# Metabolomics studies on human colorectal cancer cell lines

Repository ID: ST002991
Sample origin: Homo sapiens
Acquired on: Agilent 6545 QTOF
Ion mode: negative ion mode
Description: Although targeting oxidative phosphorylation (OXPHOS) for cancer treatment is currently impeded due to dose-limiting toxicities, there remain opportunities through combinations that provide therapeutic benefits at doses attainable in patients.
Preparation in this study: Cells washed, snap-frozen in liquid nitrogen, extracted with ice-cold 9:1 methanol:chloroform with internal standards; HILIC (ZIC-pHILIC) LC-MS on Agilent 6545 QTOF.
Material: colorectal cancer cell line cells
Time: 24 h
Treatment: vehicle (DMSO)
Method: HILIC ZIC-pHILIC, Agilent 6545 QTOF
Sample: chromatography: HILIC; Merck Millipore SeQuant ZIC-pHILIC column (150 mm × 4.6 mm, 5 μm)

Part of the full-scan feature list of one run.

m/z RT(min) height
180.067 14.86 1.2e5
167.021 14.86 1.8e4
417.094 14.88 9.7e3
245.062 14.89 2.0e4
354.030 14.89 1.8e4
245.042 14.90 3.9e4
167.037 14.91 9.7e3
115.004 14.98 2.5e4
115.016 14.99 1.2e4
137.987 15.08 8.9e3
352.076 15.14 2.3e4
173.957 15.15 1.2e4
154.947 15.23 4.0e4
417.095 15.24 1.1e4
154.962 15.27 2.1e4
313.930 15.27 1.2e4
165.055 15.33 2.9e4
165.040 15.35 6.0e4
179.055 15.57 9.4e3
215.032 15.59 7.7e4
215.049 15.60 4.0e4
308.098 15.61 3.6e4
217.029 15.61 2.6e4
308.119 15.61 1.9e4
217.047 15.62 1.4e4
435.083 15.62 1.2e4
286.931 15.64 2.6e4
172.830 15.66 1.2e4
956.971 15.68 1.8e4
92.928 15.68 8.7e3
168.836 15.69 1.0e4
957.966 15.71 3.1e4
80.917 15.71 1.3e4
289.068 15.71 1.2e4
955.969 15.73 9.5e4
208.951 15.73 6.9e4
210.948 15.73 3.0e4
346.871 15.74 1.2e4
208.934 15.77 1.4e5
78.919 15.77 1.1e4
210.931 15.80 5.8e4
209.934 15.80 1.6e4
346.055 15.80 1.3e4
417.094 15.82 9.7e3
234.924 15.82 8.8e3
232.943 15.83 3.1e4
288.908 15.83 2.6e4
170.833 15.85 1.5e4
286.911 15.86 5.3e4
291.065 15.86 1.8e4
348.868 15.86 9.6e3
291.085 15.86 8.9e3
288.927 15.88 1.3e4
287.910 15.91 9.4e3
232.924 15.92 6.0e4
369.042 15.93 9.2e3
223.068 15.94 9.6e4
223.086 15.94 4.9e4
225.066 15.94 3.2e4
225.083 15.94 1.7e4
233.924 15.98 1.0e4
417.095 16.01 9.8e3
540.052 16.04 1.6e4
662.100 16.07 1.8e4
187.091 16.09 3.3e4
187.108 16.10 1.7e4
417.094 16.10 9.8e3
165.056 16.15 1.2e4
165.038 16.16 2.7e4
313.930 16.18 1.2e4
292.891 16.18 1.1e4
136.951 16.19 8.7e3
173.957 16.21 1.5e4
171.006 16.23 3.8e4
174.957 16.23 1.0e4
154.962 16.24 3.1e4
318.095 16.24 2.2e4
195.050 16.24 1.5e4
172.958 16.26 1.3e5
172.973 16.26 6.7e4
136.937 16.26 1.8e4
318.116 16.27 1.1e4
154.947 16.28 6.0e4
171.022 16.28 1.7e4
217.030 16.28 1.2e4
215.049 16.31 1.6e4
215.032 16.33 3.2e4
292.015 16.35 2.7e4
292.036 16.35 1.4e4
337.904 16.35 1.3e4
61.989 16.37 4.9e4
121.029 16.37 2.2e4
61.999 16.38 2.5e4
74.025 16.38 2.4e4
89.037 16.38 1.0e4
298.114 16.39 1.3e5
298.134 16.39 6.5e4
113.024 16.39 1.5e4
101.025 16.39 9.5e3
118.051 16.40 3.4e5
118.064 16.40 1.7e5
74.035 16.40 1.1e4
165.019 16.41 4.4e4
560.872 16.41 1.9e4
242.051 16.41 1.5e4
121.043 16.41 1.1e4
173.045 16.42 1.0e4
352.097 16.44 9.4e3
417.094 16.46 1.1e4
560.897 16.47 9.7e3
237.143 16.50 8.5e3
361.006 16.53 1.5e4
283.029 16.53 1.3e4
231.061 16.54 2.8e4
231.080 16.54 1.5e4
188.056 16.55 7.4e4
188.073 16.55 3.6e4
657.122 16.55 1.3e4
161.061 16.56 3.8e4
635.141 16.56 2.2e4
367.105 16.57 4.5e4
328.078 16.57 1.8e4
679.104 16.57 1.3e4
305.043 16.57 1.2e4
304.060 16.58 2.6e4
367.126 16.58 2.3e4
161.045 16.59 7.8e4
328.057 16.59 3.7e4
613.158 16.59 1.9e4
366.108 16.59 1.1e4
305.063 16.59 9.5e3
306.075 16.60 2.7e6
306.117 16.60 4.0e5
307.098 16.60 1.3e5
228.098 16.60 9.4e3
272.088 16.62 5.6e4
304.081 16.63 1.3e4
417.094 16.63 1.1e4
143.046 16.64 1.8e4
261.072 16.64 1.3e4
321.087 16.64 8.8e3
143.061 16.64 8.7e3
272.107 16.65 2.8e4
288.065 16.65 1.1e4
350.039 16.66 1.1e4
88.041 16.77 2.8e4
88.052 16.77 1.4e4
179.056 16.78 3.2e4
89.025 16.78 2.0e4
179.072 16.78 1.7e4
71.014 16.84 1.4e4
244.078 16.85 9.3e3
182.074 16.86 8.5e3
96.982 16.89 2.8e4
244.058 16.90 1.7e4
78.970 16.90 1.6e4
95.962 16.90 1.3e4
96.970 16.91 5.2e4
182.058 16.91 1.8e4
78.960 16.93 3.0e4
326.108 16.94 2.5e4
177.040 16.95 2.1e4
95.980 16.95 1.2e4
177.056 16.95 1.1e4
122.985 16.95 9.7e3
148.050 16.97 1.4e4
102.056 16.99 1.4e5
146.046 17.00 1.8e6
146.071 17.00 3.5e5
128.035 17.01 9.6e4
102.069 17.01 7.2e4
128.049 17.02 4.8e4
147.064 17.02 4.1e4
326.127 17.02 2.1e4
315.080 17.02 8.5e3
174.040 17.04 6.5e4
174.057 17.08 3.2e4
314.096 17.10 9.7e3
130.051 17.10 8.5e3
168.028 17.11 9.7e3
167.044 17.12 1.3e4
325.145 17.17 4.2e4
145.076 17.18 3.3e5
108.013 17.18 1.2e4
313.112 17.18 1.1e4
426.044 17.18 1.0e4
145.062 17.19 8.6e5
325.124 17.19 8.5e4
127.065 17.19 2.2e4
127.051 17.20 4.4e4
426.021 17.21 2.1e4
101.072 17.22 8.6e3
292.057 17.30 1.4e4
79.958 17.31 7.5e4
124.007 17.33 1.1e6
124.021 17.33 4.2e5
304.089 17.35 1.4e4
79.969 17.36 3.9e4
304.069 17.36 2.9e4
132.045 17.37 7.6e4
126.004 17.37 4.2e4
126.017 17.37 2.1e4
132.030 17.39 1.5e5
88.041 17.42 3.3e4
88.052 17.44 1.8e4
297.971 17.44 8.9e3
1045.005 17.45 1.1e4
271.003 17.46 1.4e4
375.949 17.47 9.2e3
607.076 17.48 1.8e4
606.074 17.53 9.1e4
628.054 17.57 1.4e4
214.066 17.69 8.8e3
147.030 17.72 1.1e4
117.033 17.73 1.3e4
117.019 17.74 2.8e4
214.048 17.77 1.7e4
294.903 17.88 1.1e4
188.939 17.89 1.4e4
104.035 18.02 6.7e4
249.994 18.02 5.5e4
334.895 18.02 9.4e3
104.048 18.04 3.3e4
228.931 18.04 1.1e4
400.867 18.04 8.7e3
122.982 18.10 1.2e4
122.967 18.18 2.3e4
78.959 18.44 9.0e3
505.987 18.48 3.5e4
506.012 18.48 1.8e4
527.969 18.51 1.0e4
134.018 18.71 2.1e4
134.032 18.71 9.0e3
89.025 18.73 2.3e4
89.037 18.73 1.1e4
115.016 18.75 4.3e4
71.024 18.75 9.2e3
133.015 18.76 4.0e5
133.029 18.76 2.0e5
115.004 18.76 9.5e4
71.014 18.76 1.9e4
565.046 18.90 8.9e3
174.958 19.29 1.0e4
136.951 19.37 9.1e3
155.947 19.40 1.0e4
232.943 19.46 2.2e4
136.937 19.48 1.9e4
154.962 19.50 3.9e4
172.958 19.51 1.3e5
154.947 19.51 7.5e4
172.973 19.51 6.4e4
232.924 19.51 4.2e4
161.045 19.64 1.6e4
173.957 19.66 1.3e4
61.989 19.66 9.9e3
179.073 19.70 1.5e5
179.056 19.72 3.1e5
87.009 19.75 1.0e4
154.062 20.12 1.0e4
60.994 20.52 2.7e4
61.003 20.53 1.5e4
116.959 20.55 1.1e4
220.887 20.57 8.9e3
160.949 20.68 1.7e4
154.915 20.72 1.0e4
191.037 20.81 1.8e4
191.019 20.83 3.3e4
236.861 20.90 1.4e4
249.994 21.63 5.0e4
249.027 21.77 3.6e5
579.026 21.80 9.0e3
352.076 22.56 1.1e4
249.014 22.86 4.4e5
288.949 22.88 1.0e4
155.947 22.92 1.2e4
173.958 23.03 1.8e4
154.962 23.07 5.1e4
233.924 23.07 8.5e3
198.954 23.15 1.4e4
232.943 23.19 2.5e4
232.924 23.23 5.0e4
174.957 23.27 1.4e4
172.958 23.28 1.7e5
154.947 23.28 9.4e4
136.951 23.28 1.3e4
172.973 23.29 8.5e4
136.937 23.39 2.4e4
292.891 23.40 1.4e4
249.994 23.69 2.1e4
192.927 24.12 8.6e3
274.884 24.15 8.9e3
116.941 24.17 5.4e4
116.929 24.18 1.1e5
272.902 24.18 3.3e4
192.911 24.18 1.7e4
194.906 24.19 3.2e5
194.922 24.19 1.6e5
272.882 24.20 6.7e4
195.905 24.20 5.1e4
350.860 24.20 1.2e4
117.929 24.21 1.2e4
99.926 24.26 1.9e4
273.883 24.26 1.5e4
99.938 24.26 9.7e3
176.895 24.28 4.0e4
196.905 24.28 2.3e4
176.912 24.28 2.0e4
196.921 24.28 1.2e4
417.095 24.56 9.3e3
249.994 24.69 1.0e4
232.928 24.73 1.1e4
198.954 24.78 1.1e4
198.959 24.93 1.1e4
435.105 25.02 1.1e4
198.960 25.16 1.1e4
407.924 25.26 1.6e4
408.923 25.36 1.4e4
484.904 25.58 3.1e4
198.955 25.66 1.1e4
198.960 25.73 1.1e4
191.019 25.82 1.0e4
328.945 25.88 1.1e4
328.924 25.97 2.0e4
198.959 26.04 1.0e4
484.904 26.07 4.2e4
435.106 26.24 1.6e4
484.904 26.30 4.6e4
198.955 26.35 1.1e4
588.852 26.40 1.2e4
198.959 26.43 1.1e4
435.105 26.47 1.7e4
198.954 26.60 1.0e4
484.904 26.64 5.0e4
388.890 26.73 2.6e4
435.106 26.73 1.7e4
486.900 26.77 1.1e4
484.903 26.87 4.9e4
486.900 26.96 1.1e4
198.959 27.01 1.2e4
198.954 27.04 1.1e4
435.106 27.11 2.0e4
408.901 27.25 4.1e4
406.901 27.26 2.5e5
406.925 27.26 1.3e5
486.877 27.26 2.4e4
562.857 27.28 2.9e4
486.900 27.29 1.1e4
485.902 27.31 1.4e4
564.855 27.34 8.9e3
198.955 27.35 1.1e4
484.904 27.36 5.3e4
388.912 27.36 1.3e4
466.868 27.37 1.5e4
563.856 27.37 9.7e3
485.879 27.38 2.7e4
407.902 27.43 4.9e4
484.879 27.45 1.0e5
411.111 27.45 1.1e4
252.034 27.47 1.5e4
252.014 27.48 3.0e4
435.083 27.49 4.1e4
190.014 27.50 9.3e3
411.111 27.81 1.2e4
411.088 27.85 2.5e4
237.143 27.89 2.3e4
239.139 28.00 1.8e4
239.157 28.00 9.2e3
237.124 28.01 4.8e4
411.111 28.08 8.9e3
417.095 28.26 8.6e3
155.947 28.54 1.4e4
188.035 28.70 6.2e4
116.928 28.70 1.7e4
194.905 28.71 1.1e5
406.901 28.71 6.2e4
144.045 28.71 5.4e4
194.921 28.71 5.3e4
272.882 28.71 3.7e4
406.925 28.71 3.1e4
144.060 28.71 3.0e4
188.051 28.71 2.9e4
170.997 28.71 2.1e4
195.906 28.71 1.8e4
272.902 28.71 1.8e4
288.974 28.71 1.7e4
223.170 28.71 1.7e4
238.978 28.71 1.6e4
267.159 28.71 1.3e4
180.989 28.71 1.2e4
176.895 28.71 1.2e4
130.992 28.71 1.1e4
293.176 28.71 1.1e4
338.971 28.71 1.1e4
196.904 28.71 1.1e4
231.004 28.71 1.1e4
171.012 28.71 9.5e3
350.859 28.71 9.3e3
240.160 28.71 9.1e3
208.934 28.71 8.7e3
484.879 28.72 4.3e4
